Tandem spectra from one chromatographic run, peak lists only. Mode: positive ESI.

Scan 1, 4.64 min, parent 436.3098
71.0874:4 98.9759:5 100.1143:2 125.0610:4 149.0226:11 153.0524:4 153.0594:3 159.0962:2 244.9345:2 254.1473:3 256.9754:2 275.1627:3 295.1873:3 296.2119:2 310.1978:3 314.9749:4 315.9939:3 324.2199:3 334.1901:2 334.2415:5 351.1891:2 352.2497:3 374.2751:4 376.2638:2 376.2919:75 394.2840:4 418.3400:5 419.1561:14 419.1784:15 419.2549:2 419.2722:2 419.3198:10 419.3382:2 419.3647:3 436.3134:100

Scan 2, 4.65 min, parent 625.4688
59.0645:28 195.0375:26 196.0379:10 197.0483:2 221.1357:7 237.0836:91 376.2877:3 431.1055:20 461.2634:7 625.4642:100

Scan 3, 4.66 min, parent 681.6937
237.0844:4 253.0826:5 344.3495:43 495.2613:10 496.2616:6 496.2781:14 496.3031:2 551.3174:11 552.3083:7 552.3306:19 607.4191:3 608.3819:18 608.4095:22 621.4010:7 621.4141:3 621.4412:4 664.4628:100 681.6995:6

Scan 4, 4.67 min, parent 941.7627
117.0916:3 175.1356:7 233.1739:5 291.2202:5 349.2551:5 407.2882:2 407.3131:3 465.3523:3 657.4805:98 924.7275:25 924.7731:4 941.7569:100

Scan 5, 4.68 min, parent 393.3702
57.0712:5 59.0611:2 67.0577:23 69.0747:2 71.0904:4 79.0547:3 81.0702:4 83.0916:3 109.1030:60 126.0539:3 149.0244:75 150.0285:24 151.0247:13 167.0326:4 168.0314:8 195.0334:7 195.0453:7 211.1295:3 229.9280:2 232.9898:6 267.2663:4 279.1688:5 281.1667:4 287.9079:4 293.0131:5 293.1943:5 375.3752:3 376.2544:100

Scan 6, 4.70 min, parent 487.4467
59.0615:66 116.9658:3 148.8891:14 195.0383:6 232.9784:13 270.2416:64 339.0377:45 367.0249:9 426.9855:10 427.0102:46 427.3458:5 431.3565:10 445.3629:72 469.3564:31 487.4421:100

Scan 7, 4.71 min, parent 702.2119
73.0487:2 149.0432:3 167.0598:2 207.0319:9 221.0824:2 223.0658:15 225.0513:2 266.9987:19 268.9776:2 281.0509:30 285.0034:1 285.0307:1 297.0834:12 299.0579:4 315.0967:3 341.0175:27 341.0417:2 355.0684:63 366.7546:2 371.0979:64 429.0879:44 445.1172:54 463.1217:1 503.0988:3 503.3058:2 519.1342:4 651.1174:2 651.1540:4 661.3099:2 667.1766:11 702.2108:100

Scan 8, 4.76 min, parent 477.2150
59.0640:4 131.0926:2 147.1156:4 159.0840:6 193.0382:3 205.0529:3 213.1682:7 215.1401:10 223.0520:15 243.1737:6 271.2030:18 279.1173:26 297.1299:2 305.0287:14 335.1758:56 343.0914:2 361.0962:40 417.1587:100 419.2487:3 477.2178:8

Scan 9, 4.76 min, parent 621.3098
159.0801:1 213.1633:1 215.1426:4 223.0526:12 241.0614:2 241.1959:1 243.1738:1 271.2055:9 279.1150:12 297.1259:2 335.1775:12 377.0930:1 397.0598:4 433.1524:5 453.1216:20 509.1842:54 565.2463:35 619.3220:2 621.3068:100

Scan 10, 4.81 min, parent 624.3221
216.1475:2 223.0552:2 224.0544:3 225.0546:2 226.0633:1 244.1766:1 272.2127:2 273.2163:2 279.1151:2 280.1199:2 281.1212:2 282.1261:1 335.1655:1 335.1831:1 336.1862:2 337.1847:1 338.1863:1 379.1024:1 398.0667:1 399.0605:1 434.1585:1 435.1640:1 436.1602:1 454.1243:1 454.6848:1 455.1269:4 455.1553:1 456.1332:4 510.1765:1 510.1971:1 511.1914:12 512.1942:20 567.2607:5 568.2562:15 622.3122:2 624.3192:100

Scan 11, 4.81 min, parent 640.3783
223.0532:4 224.0565:3 271.2059:2 272.2100:3 273.2137:2 279.1165:3 280.1195:4 281.1213:3 335.1781:3 336.1826:5 337.1849:4 453.1225:2 454.1264:7 455.1294:8 509.1854:4 510.1897:20 511.1919:32 566.2516:10 567.2540:32 621.3215:2 622.3148:7 623.3151:100

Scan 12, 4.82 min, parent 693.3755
56.0556:6 73.0785:7 86.1020:4 125.0030:3 184.0742:100 184.0976:6 185.0751:9 186.0690:12 621.3208:46 691.3602:8

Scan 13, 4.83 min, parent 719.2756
125.0013:1 184.0738:38 391.1347:1 409.1401:1 603.1997:1 659.2518:2 677.2598:2 689.4069:1 701.5367:2 701.5715:2 719.2731:100

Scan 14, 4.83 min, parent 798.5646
125.0010:1 184.0737:22 264.2628:1 283.2798:1 496.3389:1 520.4949:2 538.5071:1 621.3199:1 639.4914:1 657.4924:1 698.5417:2 700.5647:4 718.5400:1 718.5911:1 719.2760:2 719.3120:2 780.5221:9 780.5383:4 780.5656:19 795.9950:1 796.0806:3 798.5593:100

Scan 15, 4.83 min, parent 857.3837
116.9699:3 195.0360:22 237.0827:100 597.4999:3 857.3816:45

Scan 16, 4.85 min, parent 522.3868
163.0752:2 165.0915:10 167.0713:2 175.0761:2 177.0902:5 184.0781:2 189.0893:2 191.1122:3 203.1080:8 205.1241:3 217.1226:3 231.1385:4 245.1473:2 350.3787:30 368.3873:14 409.3453:2 417.3674:2 427.3580:45 445.3677:36 448.3507:4 487.3793:78 504.3716:4 504.3903:8 522.3939:100

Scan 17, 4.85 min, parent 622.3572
215.1436:4 216.1477:3 223.0529:19 224.0560:10 241.0637:2 271.2060:8 272.2101:11 279.1153:15 280.1189:13 297.1259:2 335.1781:12 336.1818:16 397.0613:4 398.0645:5 433.1554:5 434.1562:7 453.1234:17 454.1271:29 509.1858:35 510.1885:100 565.2462:13 566.2512:74 620.3278:4

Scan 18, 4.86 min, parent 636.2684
184.0741:8 206.0436:3 219.1586:4 223.0515:5 265.1048:12 280.1364:3 281.0949:8 293.0909:2 337.1556:3 337.1703:6 397.3934:4 454.1199:3 477.1691:3 510.1945:22 619.2980:100 619.3402:7 621.2791:6 621.3066:8 622.3013:15

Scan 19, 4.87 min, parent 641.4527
455.1306:3 456.1296:3 510.1868:2 511.1895:11 512.1917:16 567.2538:5 568.2548:15 623.3177:3 624.3179:100

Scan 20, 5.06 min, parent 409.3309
57.0731:5 71.0875:9 85.1035:4 149.0228:15 150.0282:8 151.0762:19 163.0768:12 165.0896:15 177.0934:24 179.1051:8 191.1025:7 191.1313:7 195.1091:5 201.1301:6 205.1226:7 209.1139:3 215.1352:5 219.1375:7 223.1351:7 233.1563:3 237.1464:11 247.1660:4 251.1581:5 261.1898:3 265.1762:4 271.9507:4 279.1990:7 293.2070:8 307.2281:8 321.2422:11 373.3180:19 391.3177:7 391.3314:12 392.2792:4 392.3197:3 409.3331:100

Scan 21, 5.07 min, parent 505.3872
59.0627:2 164.1047:4 189.1289:4 204.1404:8 221.1614:3 319.1502:3 347.2908:3 375.2077:3 376.1997:5 376.2129:8 376.2335:6 403.3556:5 403.3741:3 417.3769:11 429.3899:23 432.2987:6 445.3685:20 445.3894:3 447.4055:100 488.3393:33 505.3890:54

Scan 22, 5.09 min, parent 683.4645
59.0637:9 195.0338:1 253.0888:2 261.1540:1 372.0588:1 383.2458:1 460.8040:2 489.3988:1 494.3929:4 511.1964:1 545.2700:2 605.0869:2 623.2758:2 623.3129:2 623.3254:1 623.3444:1 623.4044:1 683.4671:100

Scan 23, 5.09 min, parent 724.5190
59.0661:6 100.1148:22 184.0716:35 185.0816:3 195.0388:15 237.0823:3 279.0933:17 336.2339:11 428.3864:47 541.3931:44 541.4268:8 580.3663:10 609.5038:10 625.4039:21 665.3051:5 665.4070:16 665.4253:22 665.5090:38 683.2130:100 707.4026:17 707.4890:17

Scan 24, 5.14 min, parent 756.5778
81.0719:8 109.1000:3 123.1158:5 123.1229:2 135.1194:4 137.1310:6 149.1301:5 151.1482:2 161.1409:2 163.1519:6 177.1681:6 184.0732:20 189.1665:4 195.0375:7 201.1628:2 219.2183:6 243.2068:3 243.2233:4 285.2579:5 294.1468:7 327.3033:14 409.3865:4 463.4311:12 515.4709:7 545.5035:85 545.5610:4 638.4465:7 639.4306:15 639.4680:54 695.5974:8 698.5273:100 698.5784:3 739.5815:23

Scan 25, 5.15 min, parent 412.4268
59.0625:64 87.0460:6 100.1140:30 146.8707:9 148.8839:7 150.0468:4 195.0455:9 217.0163:65 217.0364:9 218.0252:76 232.9854:64 250.9965:25 292.0376:5 293.0054:100 311.0083:20 352.0390:59 359.3698:6 395.2305:12 395.3259:6 412.4250:46

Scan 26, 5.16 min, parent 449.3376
59.0638:57 167.0937:7 195.0379:23 196.0421:8 255.0952:29 431.3852:19 431.3940:7 431.4108:7 432.3765:7 449.3385:100

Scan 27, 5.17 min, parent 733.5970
184.0736:33 675.5410:100 733.5897:11

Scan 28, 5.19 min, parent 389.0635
116.9689:28 134.9794:5 195.0367:100 371.0552:21 389.0644:6

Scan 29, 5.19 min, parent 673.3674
59.0606:13 184.0771:100 195.0369:69 513.4150:37 531.4352:57

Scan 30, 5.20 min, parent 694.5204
253.2506:3 407.2529:3 448.7760:4 474.4512:3 474.4660:8 475.4808:2 492.4810:6 579.5304:87 624.3951:2 654.4072:3 654.4359:3 664.9755:5 694.5190:100

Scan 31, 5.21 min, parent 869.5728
184.0735:21 675.5408:100 869.5730:19

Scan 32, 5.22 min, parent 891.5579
514.4571:3 638.4507:19 697.5237:100 891.5599:14

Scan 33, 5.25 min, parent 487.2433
146.8738:2 147.0203:11 147.1175:5 165.0328:5 225.0643:3 228.9999:4 232.9837:10 305.0362:5 324.9119:8 339.0383:3 342.9189:2 361.0966:12 417.1597:100 427.0114:31 427.3540:5 445.0149:3 445.0368:3 445.3638:3

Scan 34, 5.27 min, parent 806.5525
184.0734:23 222.0881:1 537.3340:1 550.3450:2 606.4118:2 660.4551:2 661.4664:31 662.4697:1 689.4629:2 690.4728:4 693.4591:2 706.4670:2 724.5405:1 760.5458:1 806.5528:100

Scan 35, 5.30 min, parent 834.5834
184.0732:18 195.0355:16 236.2367:11 264.2697:6 371.0547:13 389.0643:25 429.3750:4 474.4573:4 492.4800:54 510.4933:10 649.4874:2 649.5159:2 651.5300:4 774.5090:5 774.5347:3 775.4485:4 775.5070:3 776.5107:9 776.5784:100 799.5519:4 803.4772:3 816.5787:51 816.6259:7

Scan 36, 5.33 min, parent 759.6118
184.0739:32 701.5591:100 759.6107:16

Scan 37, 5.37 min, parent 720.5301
100.1149:2 121.1031:1 162.9442:1 184.0732:7 185.0825:1 280.2654:2 370.2588:1 461.7823:2 500.4815:7 518.4802:3 518.4999:3 558.5074:1 629.0098:1 654.4119:2 680.4049:1 680.4343:2 691.0012:6 691.5012:1 718.2477:1 718.2894:1 720.5303:100

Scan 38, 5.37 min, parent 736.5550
184.0742:21 678.5037:100 736.5593:19

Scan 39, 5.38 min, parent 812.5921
184.0738:15 727.5251:2 754.5338:100 812.5873:24

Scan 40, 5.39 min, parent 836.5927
184.0739:11 776.4859:4 778.5385:100 836.5914:22

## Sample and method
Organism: Homo sapiens
Sample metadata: method: QTOF positive mode; clinical group: treatment-resistant depression; material: blood plasma; treatment: electroconvulsive therapy; time: about 3 weeks, before tenth ECT
Dataset: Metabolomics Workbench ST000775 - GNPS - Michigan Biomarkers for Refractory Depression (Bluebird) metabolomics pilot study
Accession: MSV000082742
